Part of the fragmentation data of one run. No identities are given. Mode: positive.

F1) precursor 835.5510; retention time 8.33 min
279.2464(3)  280.2420(3)
313.2760(18)  314.2803(5)
319.2185(5)  353.2686(13)
355.2855(4)  375.2477(4)
380.2853(3)  409.2462(3)
420.3985(4)  453.2608(4)
537.3041(14)  538.2991(10)
539.3187(11)  540.3231(5)
587.4603(7)  589.4840(14)
590.4902(4)  591.4956(21)
592.5079(8)  593.4972(4)
605.5040(3)  606.5232(3)
615.4952(4)  655.4604(14)
656.4637(3)  659.5096(3)
777.5237(4)  779.4433(7)
804.1978(3)  831.5497(5)
832.5400(4)  833.5277(23)
834.0441(3)  835.5569(100)

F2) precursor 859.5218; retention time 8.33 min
303.2341(4)  313.2694(6)
319.2192(6)  320.2209(3)
353.2668(6)  375.2532(4)
377.2676(14)  378.2722(4)
379.2755(2)  393.2603(4)
394.2640(3)  441.2973(3)
500.3377(6)  521.3844(2)
561.2712(4)  579.2712(5)
580.2849(3)  585.2622(2)
603.2833(11)  615.4983(100)
616.4996(50)  617.5002(11)
618.5086(3)  629.4789(4)
630.4801(3)  631.4935(25)
632.4984(8)  633.4917(3)
731.2908(2)  841.5127(35)
842.5179(18)  843.5239(9)
844.5217(4)  855.4838(2)
856.5384(4)  857.5120(7)

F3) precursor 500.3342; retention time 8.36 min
206.0425(18)  222.1472(4)
229.0790(10)  234.0551(16)
237.1174(5)  280.2954(13)
285.1184(7)  301.1935(9)
314.2196(11)  322.8660(9)
336.3010(6)  337.1900(9)
370.1971(3)  379.2791(9)
401.1878(4)  406.4587(8)
413.4091(5)  420.2809(5)
421.2484(12)  442.2140(6)
443.3541(8)  443.8240(12)
452.1351(7)  455.2444(9)
456.3299(16)  457.3414(9)
460.3044(5)  462.3444(7)
465.3373(6)  466.4548(14)
474.2628(9)  487.3738(6)
497.3412(10)  497.5447(6)
498.3175(9)  500.3316(100)

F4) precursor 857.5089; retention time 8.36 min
249.0072(6)  313.2815(8)
319.2299(12)  320.2285(3)
353.2625(11)  377.2639(12)
378.2620(3)  393.2625(8)
441.3135(3)  500.3331(7)
579.2800(12)  580.2709(3)
583.2653(4)  603.2808(7)
615.4967(100)  616.4991(50)
617.5138(6)  619.2827(7)
620.2774(3)  629.4666(12)
630.4893(5)  631.4927(85)
632.4918(34)  633.4899(4)
637.8234(3)  685.4282(3)
689.5136(3)  743.5424(3)
841.5157(49)  842.5225(20)
843.5101(6)  853.5071(10)
854.3203(3)  854.5082(6)
855.4818(10)  857.5121(24)

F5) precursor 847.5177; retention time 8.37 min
239.2522(3)  313.2791(8)
319.2264(7)  375.2569(3)
389.2379(3)  455.2799(6)
467.2644(4)  495.1872(3)
522.0396(3)  523.3033(5)
523.4013(3)  551.2873(15)
552.2876(4)  583.2534(4)
587.4614(13)  588.4891(5)
595.2383(3)  601.4926(3)
603.4703(6)  605.4774(3)
614.6174(3)  617.4771(7)
618.5104(3)  619.4851(4)
644.8005(3)  671.4916(8)
713.4967(5)  715.4701(4)
722.9347(3)  754.1852(3)
803.5110(3)  820.0385(3)
843.5308(3)  844.5161(7)
845.4810(5)  847.5209(100)

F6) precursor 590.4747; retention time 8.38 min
219.2118(1)  247.2050(1)
275.1856(1)  313.2770(1)
319.2111(1)  323.2326(1)
328.1563(1)  331.2639(1)
333.2685(1)  352.2643(1)
364.2775(2)  431.7934(1)
442.8094(1)  455.3532(1)
462.8380(1)  487.2331(1)
487.3457(1)  490.2771(1)
498.8252(1)  505.3529(1)
518.3758(1)  522.3164(1)
523.3076(1)  527.3840(1)
531.2704(1)  539.7377(1)
547.2275(1)  554.7690(1)
559.4031(1)  571.3011(1)
572.4139(1)  573.4681(1)
587.4520(2)  588.4100(1)
588.8633(1)  590.4777(100)

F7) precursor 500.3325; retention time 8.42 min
164.0967(3)  203.1886(3)
214.1544(2)  258.0349(1)
302.8996(3)  308.3378(2)
320.3282(3)  322.8660(3)
323.8747(1)  326.9219(3)
385.1863(1)  387.2158(2)
406.0929(1)  406.4526(3)
407.4512(3)  421.2746(2)
442.2676(1)  444.3345(3)
453.3558(2)  456.3059(2)
457.3102(4)  458.3234(2)
459.3475(1)  459.4431(1)
462.0155(1)  463.4965(4)
466.2729(3)  466.4604(9)
476.4449(4)  480.2929(2)
483.3152(2)  496.4504(2)
497.2877(3)  498.3372(1)
498.3895(2)  500.3341(100)

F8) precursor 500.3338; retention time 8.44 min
151.0729(1)  175.1532(1)
203.1432(1)  209.1099(1)
210.2175(1)  223.2031(2)
233.1490(1)  259.1215(1)
293.3246(1)  295.9616(3)
309.1778(2)  322.8950(1)
330.1339(2)  332.0710(1)
333.1172(1)  343.1980(1)
346.2159(1)  358.3233(2)
390.8494(1)  406.4449(4)
407.4373(2)  415.2256(1)
417.7755(3)  420.8168(2)
421.8374(1)  438.8156(3)
444.3882(2)  457.3005(1)
462.2946(3)  463.2906(1)
466.4573(5)  467.4671(2)
470.2317(1)  497.4163(2)
498.4694(1)  500.3343(100)

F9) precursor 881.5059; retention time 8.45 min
198.9702(2)  270.9868(15)
301.2241(2)  329.0245(16)
330.0298(3)  341.1985(6)
343.2131(3)  455.3059(2)
484.3444(3)  500.3231(2)
512.3990(2)  583.2526(77)
584.2571(15)  585.1425(2)
585.2540(4)  623.2478(12)
624.2507(3)  625.2628(7)
626.2689(3)  627.2489(2)
631.5025(2)  642.4070(2)
646.9065(2)  740.8351(3)
746.9202(2)  835.1859(3)
857.6020(2)  865.4698(2)
878.4816(2)  879.4935(100)
881.5058(98)

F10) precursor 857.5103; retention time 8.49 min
230.9933(2)  313.2773(4)
319.2263(24)  320.2298(6)
353.2749(5)  375.2554(3)
376.2534(2)  377.2641(4)
393.2616(15)  394.2650(4)
579.2836(6)  580.2755(2)
601.2695(3)  603.2820(3)
604.2750(2)  615.4958(41)
616.5044(11)  619.2760(8)
620.2683(3)  629.4728(5)
630.4838(3)  631.4916(100)
632.4954(39)  633.5013(12)
841.5175(23)  842.5224(10)
853.4971(4)  854.4919(4)
857.5095(34)

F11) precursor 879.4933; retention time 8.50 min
213.1295(1)  270.9835(7)
279.2292(2)  288.9956(4)
319.2174(1)  329.0297(6)
330.0359(2)  341.2065(4)
342.2137(1)  343.2198(3)
399.2112(1)  446.3389(2)
461.3242(1)  572.4444(1)
583.2551(37)  584.2598(12)
585.2547(6)  609.1616(1)
615.4955(2)  616.4969(2)
623.2507(13)  624.2625(2)
625.2563(4)  631.5098(3)
632.4799(2)  637.3921(1)
649.5109(2)  650.5137(2)
729.4796(1)  791.4724(1)
852.5740(1)  866.2532(1)
875.5541(3)  876.5063(2)
877.4879(2)  879.4932(100)

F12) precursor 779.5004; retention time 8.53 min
184.0770(9)  196.1186(6)
292.2712(7)  306.2408(5)
313.2829(7)  314.2762(7)
334.2467(7)  368.2984(5)
411.2245(5)  438.2683(6)
466.2591(7)  479.1760(6)
497.3099(22)  498.3085(13)
519.3486(6)  522.5074(8)
524.2459(6)  525.2505(8)
532.3436(6)  591.4755(6)
603.4675(5)  605.4845(14)
607.5072(6)  653.4114(8)
693.4028(7)  696.4440(6)
757.3221(5)  769.3157(6)
775.4987(7)  775.5925(8)
776.0868(7)  776.5464(6)
777.3183(7)  777.4808(16)
777.9991(6)  779.4960(100)

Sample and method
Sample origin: Cyanobacteria
MS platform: microTOF LC
Preparation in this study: Crude extracts and 75% and 100% MeOH fractions after C8 chromatography; analysed by LC-MS on a microTOF LC instrument.
Study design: Extracts of freshwater cyanobacteria strains from a culture collection were profiled by LC-MS. Crude extracts and selected fractions (75% and 100% MeOH) after C8 chromatography were analysed. No explicit comparison is designed.
Setting: freshwater
Material: culture extract
Method: microTOF LC
Data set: Freshwater Cyanobacteria Crudes and Fractions University of Hawaii at Manoa
MassIVE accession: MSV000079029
